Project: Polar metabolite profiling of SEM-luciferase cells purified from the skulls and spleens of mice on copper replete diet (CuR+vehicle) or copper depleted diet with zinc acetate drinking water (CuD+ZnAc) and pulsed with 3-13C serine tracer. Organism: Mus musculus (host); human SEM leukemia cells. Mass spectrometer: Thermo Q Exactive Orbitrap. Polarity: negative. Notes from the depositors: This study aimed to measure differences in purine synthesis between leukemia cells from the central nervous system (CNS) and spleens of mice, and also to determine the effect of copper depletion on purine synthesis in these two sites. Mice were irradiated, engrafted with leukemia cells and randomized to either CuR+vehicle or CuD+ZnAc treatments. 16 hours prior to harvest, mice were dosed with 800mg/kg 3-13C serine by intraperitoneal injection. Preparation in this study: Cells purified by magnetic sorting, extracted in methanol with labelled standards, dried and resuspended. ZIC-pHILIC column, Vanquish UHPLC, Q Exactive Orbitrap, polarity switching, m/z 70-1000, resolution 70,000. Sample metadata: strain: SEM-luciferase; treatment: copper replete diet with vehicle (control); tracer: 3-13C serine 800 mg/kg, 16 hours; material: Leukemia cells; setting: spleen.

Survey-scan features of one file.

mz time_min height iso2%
199.038 5.93 3.4e5 -
532.965 5.93 3.3e5 -
844.613 5.94 4.0e5 -
98.994 5.94 2.4e5 -
584.978 5.96 1.8e6 -
165.077 5.96 9.3e5 -
394.760 5.96 6.5e5 -
142.051 5.96 5.9e5 -
495.977 5.96 5.1e5 -
394.909 5.96 4.5e5 -
719.039 5.96 3.7e5 -
121.082 5.96 2.8e5 -
141.017 5.98 3.4e6 -
834.905 5.98 8.8e5 -
120.070 6.00 2.3e6 -
196.059 6.00 4.1e5 -
761.971 6.00 4.0e5 -
183.013 6.00 3.0e5 -
292.032 6.02 9.0e5 -
110.025 6.02 8.3e5 -
378.972 6.02 6.6e5 -
553.005 6.02 3.5e5 -
130.051 6.02 2.7e5 -
96.009 6.02 2.5e5 -
136.992 6.02 2.5e5 -
417.572 6.04 6.9e5 -
261.043 6.04 2.9e5 -
520.963 6.06 1.3e6 -
774.967 6.06 8.7e5 -
247.027 6.06 8.6e5 -
782.950 6.06 4.9e5 -
114.052 6.06 4.4e5 -
381.050 6.06 3.9e5 -
726.997 6.06 3.2e5 -
325.068 6.06 3.2e5 -
178.044 6.06 3.1e5 -
363.039 6.08 3.3e6 84
275.022 6.08 3.2e6 -
159.011 6.08 2.4e6 -
555.023 6.08 2.0e6 -
124.992 6.08 2.0e6 -
319.049 6.08 1.2e6 -
373.023 6.08 1.1e6 -
121.030 6.08 1.1e6 -
203.037 6.08 1.0e6 -
274.026 6.08 8.8e5 -
362.043 6.08 8.7e5 -
447.060 6.08 7.7e5 -
158.015 6.08 5.8e5 -
175.014 6.08 4.0e5 -
293.033 6.08 3.8e5 -
116.061 6.08 3.4e5 -
273.043 6.08 3.1e5 -
291.054 6.08 2.8e5 -
346.059 6.08 2.6e5 -
333.047 6.10 3.0e6 -
142.015 6.10 2.2e6 -
291.036 6.10 1.9e6 -
100.004 6.10 1.9e6 -
548.969 6.10 1.1e6 -
300.018 6.10 1.0e6 -
523.076 6.10 1.0e6 -
74.025 6.10 8.2e5 -
338.074 6.10 6.5e5 -
173.026 6.10 6.0e5 -
315.037 6.10 5.2e5 -
152.003 6.10 4.4e5 -
350.110 6.10 4.2e5 -
516.997 6.10 4.0e5 -
201.114 6.10 3.8e5 -
372.027 6.10 3.5e5 -
375.039 6.10 3.5e5 -
103.040 6.10 3.1e5 -
127.004 6.12 2.9e6 -
207.051 6.12 2.4e6 -
185.987 6.12 1.0e6 -
157.026 6.12 9.8e5 -
155.010 6.12 9.2e5 -
359.003 6.12 8.6e5 -
203.068 6.12 5.0e5 -
98.025 6.12 4.4e5 -
114.020 6.12 3.8e5 -
301.021 6.12 3.7e5 -
571.017 6.12 3.4e5 -
359.063 6.12 3.3e5 -
124.004 6.12 3.0e5 -
104.036 6.12 2.6e5 -
254.016 6.14 2.8e6 -
382.966 6.14 2.1e6 -
116.036 6.14 2.0e6 -
378.989 6.14 1.3e6 -
111.020 6.14 1.0e6 -
387.822 6.14 9.9e5 -
137.025 6.14 8.8e5 -
549.971 6.14 7.5e5 -
316.740 6.14 6.5e5 -
377.055 6.14 5.8e5 -
389.055 6.14 5.7e5 -
381.032 6.14 4.5e5 -
185.010 6.14 4.0e5 -
99.007 6.14 3.9e5 -
131.024 6.14 3.8e5 -
331.049 6.14 3.2e5 -
517.102 6.14 3.1e5 -
171.067 6.14 3.1e5 -
730.993 6.14 3.0e5 -
418.074 6.14 2.9e5 -
390.038 6.16 3.3e6 -
245.039 6.16 2.9e6 -
784.156 6.16 2.7e6 13
275.041 6.16 2.4e6 -
120.999 6.16 2.4e6 -
165.997 6.16 2.3e6 -
392.037 6.16 1.7e6 -
287.042 6.16 1.6e6 -
391.572 6.16 1.4e6 -
203.057 6.16 1.4e6 -
187.025 6.16 1.2e6 -
203.020 6.16 1.2e6 -
247.047 6.16 1.1e6 -
476.663 6.16 1.1e6 -
291.009 6.16 1.1e6 -
503.050 6.16 1.1e6 -
386.974 6.16 1.1e6 -
236.005 6.16 1.1e6 -
381.971 6.16 9.7e5 -
557.020 6.16 9.2e5 -
187.073 6.16 8.7e5 -
389.013 6.16 5.7e5 -
389.820 6.16 5.6e5 -
407.065 6.16 5.5e5 -
137.036 6.16 5.4e5 -
244.008 6.16 5.3e5 -
185.057 6.16 5.0e5 -
152.036 6.16 4.9e5 -
495.064 6.16 4.4e5 -
259.130 6.16 4.3e5 -
200.057 6.16 4.1e5 -
320.063 6.16 3.9e5 -
417.068 6.16 3.4e5 -
91.250 6.16 3.0e5 -
349.060 6.16 2.9e5 -
431.065 6.16 2.6e5 -
126.905 6.17 2.5e6 -
241.021 6.17 2.3e6 -
286.920 6.17 2.2e6 -
150.002 6.17 2.0e6 -
167.035 6.17 1.6e6 -
151.027 6.17 1.6e6 -
167.005 6.17 1.5e6 -
83.025 6.17 9.9e5 -
197.031 6.17 9.7e5 -
345.024 6.17 9.7e5 -
361.079 6.17 9.7e5 -
256.095 6.17 9.5e5 -
106.041 6.17 8.1e5 -
351.961 6.17 7.9e5 -
192.034 6.17 7.9e5 -
335.063 6.17 7.5e5 -
348.964 6.17 7.0e5 -
114.059 6.17 6.6e5 -
123.015 6.17 6.4e5 -
953.334 6.17 6.2e5 -
113.036 6.17 6.1e5 -
345.065 6.17 6.1e5 -
122.007 6.17 5.6e5 -
334.051 6.17 5.3e5 -
144.031 6.17 5.1e5 -
237.062 6.17 4.8e5 -
465.071 6.17 4.5e5 -
302.137 6.17 4.4e5 -
410.564 6.17 4.4e5 -
215.838 6.17 4.3e5 -
180.034 6.17 4.1e5 -
406.994 6.17 4.1e5 -
373.079 6.17 3.7e5 -
367.053 6.17 3.0e5 -
350.994 6.17 2.9e5 -
130.088 6.19 3.1e6 -
423.060 6.19 2.3e6 -
296.477 6.19 1.3e6 -
305.052 6.19 1.1e6 -
231.052 6.19 9.0e5 -
189.022 6.19 8.5e5 -
307.970 6.19 7.7e5 -
379.979 6.19 7.5e5 -
242.079 6.19 5.9e5 -
201.982 6.19 5.6e5 -
477.071 6.19 5.0e5 -
455.099 6.19 4.4e5 -
405.049 6.19 4.1e5 -
405.069 6.19 3.3e5 -
155.035 6.19 3.2e5 -
389.074 6.19 2.9e5 -
380.987 6.21 3.7e6 -
112.988 6.21 3.6e6 -
460.079 6.21 2.8e6 -
300.040 6.21 2.3e6 -
159.030 6.21 2.0e6 -
476.161 6.21 1.8e6 -
219.051 6.21 1.6e6 -
287.059 6.21 1.4e6 -
593.961 6.21 1.3e6 -
149.046 6.21 1.1e6 -
234.034 6.21 9.2e5 -
219.015 6.21 7.9e5 -
278.013 6.21 7.4e5 -
143.035 6.21 7.4e5 -
274.481 6.21 6.7e5 -
318.933 6.21 6.1e5 -
125.900 6.21 5.8e5 -
397.042 6.21 5.7e5 -
573.093 6.21 5.2e5 -
535.112 6.21 4.9e5 -
154.981 6.21 4.5e5 -
136.992 6.21 4.3e5 -
319.068 6.21 4.1e5 -
298.004 6.21 3.8e5 -
241.036 6.21 3.7e5 -
230.991 6.21 3.7e5 -
334.991 6.21 3.4e5 -
140.036 6.21 2.9e5 -
305.041 6.21 2.8e5 -
265.057 6.23 3.5e6 -
168.078 6.23 3.1e6 -
277.057 6.23 2.4e6 -
401.059 6.23 9.8e5 -
458.904 6.23 8.1e5 -
193.036 6.23 7.4e5 -
319.988 6.23 6.1e5 -
100.041 6.23 5.3e5 -
143.108 6.23 4.6e5 -
433.064 6.23 4.1e5 -
101.061 6.23 3.9e5 -
109.030 6.23 3.6e5 -
291.975 6.23 3.1e5 -
141.020 6.25 2.8e6 -
260.055 6.25 1.1e6 -
464.119 6.25 7.0e5 -
545.114 6.25 6.8e5 -
392.049 6.25 4.1e5 -
378.032 6.25 3.7e5 -
435.079 6.25 3.5e5 -
202.044 6.25 3.1e5 -
145.051 6.25 3.0e5 -
193.012 6.25 3.0e5 -
367.008 6.25 2.7e5 -
85.030 6.27 3.7e6 -
243.052 6.27 3.1e6 -
453.090 6.27 2.9e6 -
72.993 6.27 2.1e6 -
153.020 6.27 2.1e6 -
169.015 6.27 1.8e6 -
469.085 6.27 1.6e6 -
196.979 6.27 1.1e6 -
183.030 6.27 1.1e6 -
347.027 6.27 1.0e6 -
163.040 6.27 1.0e6 -
186.087 6.27 9.8e5 -
164.989 6.27 9.3e5 -
288.918 6.27 9.1e5 -
277.038 6.27 6.4e5 -
457.061 6.27 6.1e5 -
207.030 6.27 5.0e5 -
343.066 6.27 4.9e5 -
279.037 6.27 4.6e5 -
210.034 6.27 3.6e5 -
156.031 6.27 3.6e5 -
127.040 6.27 3.5e5 -
531.118 6.29 3.9e6 -
151.062 6.29 3.2e6 -
202.049 6.29 2.0e6 -
218.036 6.29 1.9e6 -
113.025 6.29 1.8e6 -
374.079 6.29 1.5e6 -
212.076 6.29 1.0e6 -
530.121 6.29 9.7e5 -
297.047 6.29 9.4e5 -
475.072 6.29 6.2e5 -
422.064 6.29 5.7e5 -
119.050 6.29 5.4e5 -
199.025 6.29 4.8e5 -
128.011 6.29 4.0e5 -
217.987 6.29 3.5e5 -
304.038 6.31 1.8e6 -
487.095 6.31 9.1e5 -
125.025 6.31 7.0e5 -
547.112 6.31 4.7e5 -
206.991 6.31 4.4e5 -
257.996 6.31 3.7e5 -
115.040 6.31 3.6e5 -
231.983 6.31 3.3e5 -
295.068 6.31 2.9e5 -
198.005 6.31 2.6e5 -
293.052 6.33 1.3e6 -
323.044 6.33 1.1e6 -
233.048 6.33 7.1e5 -
370.060 6.33 6.9e5 -
189.091 6.33 6.7e5 -
460.901 6.33 5.2e5 -
115.077 6.33 4.3e5 -
319.021 6.33 3.3e5 -
480.090 6.33 3.3e5 -
265.074 6.33 3.2e5 -
201.041 6.35 3.1e6 -
245.044 6.35 2.3e6 -
212.024 6.35 1.3e6 -
216.016 6.35 9.0e5 -
260.988 6.35 8.5e5 -
593.119 6.35 7.1e5 -
217.036 6.35 6.7e5 -
351.075 6.35 5.4e5 -
478.089 6.35 5.4e5 -
114.937 6.35 5.2e5 -
208.062 6.35 4.9e5 -
163.062 6.35 4.8e5 -
118.999 6.35 4.7e5 -
437.076 6.35 4.3e5 -
253.034 6.35 4.0e5 -
197.996 6.35 3.6e5 -
181.015 6.35 3.6e5 -
283.265 6.37 3.1e6 -
297.154 6.37 3.1e6 -
378.135 6.37 2.8e6 -
157.124 6.37 1.1e6 -
269.213 6.37 4.8e5 -
207.013 6.37 4.1e5 -
259.005 6.37 3.9e5 -
341.173 6.37 3.7e5 -
503.196 6.37 3.1e5 -
818.559 6.37 3.0e5 -
171.103 6.37 2.9e5 -
219.969 6.37 2.8e5 -
322.048 6.37 2.6e5 -
419.067 6.37 2.5e5 -
479.087 6.38 1.6e6 -
205.160 6.38 1.1e6 -
225.041 6.38 7.4e5 -
215.020 6.38 6.2e5 -
200.018 6.38 3.5e5 -
173.035 6.38 3.1e5 -
237.125 6.38 3.1e5 -
130.999 6.38 3.0e5 -
123.902 6.40 1.2e6 -
283.069 6.40 5.6e5 -
140.982 6.40 3.9e5 -
458.042 6.40 3.9e5 -
155.035 6.40 3.2e5 -
143.072 6.40 3.0e5 -
159.078 6.40 2.7e5 -
226.040 6.40 2.6e5 -
235.046 6.42 5.9e5 -
379.139 6.42 4.6e5 -
474.088 6.42 4.4e5 -
223.046 6.42 3.7e5 -
89.025 6.44 4.0e6 -
269.132 6.44 3.7e5 -
415.010 6.44 3.4e5 -
848.605 6.44 3.1e5 -
308.991 6.44 2.8e5 -
129.092 6.44 2.4e5 -
369.100 6.46 5.0e5 -
197.996 6.46 3.9e5 -
135.971 6.46 3.8e5 -
293.140 6.46 2.2e5 -
135.046 6.48 1.6e6 -
196.062 6.48 7.5e5 -
505.066 6.48 4.9e5 -
109.041 6.48 4.5e5 -
96.009 6.48 3.2e5 -
409.027 6.48 2.5e5 -
141.020 6.50 1.9e6 -
170.994 6.50 1.2e6 -
257.031 6.50 8.5e5 -
846.593 6.50 7.8e5 -
287.965 6.50 7.5e5 -
575.109 6.50 6.8e5 -
125.900 6.50 4.5e5 -
229.036 6.50 4.1e5 -
220.120 6.50 3.7e5 -
459.060 6.50 3.2e5 -
205.072 6.50 2.6e5 -
191.057 6.50 2.5e5 -
159.067 6.50 2.4e5 -
237.078 6.50 2.3e5 -
87.045 6.50 2.2e5 -
244.008 6.52 6.1e5 -
222.099 6.52 5.1e5 -
199.171 6.52 4.6e5 -
122.976 6.52 3.3e5 -
479.993 6.52 2.2e5 -
85.005 6.54 6.0e5 -
451.092 6.54 3.6e5 -
549.988 6.54 2.7e5 -
291.009 6.56 8.5e5 -
131.035 6.56 7.9e5 -
820.576 6.56 6.9e5 -
389.054 6.56 2.1e5 -
249.062 6.58 7.4e5 -
146.083 6.58 4.8e5 -
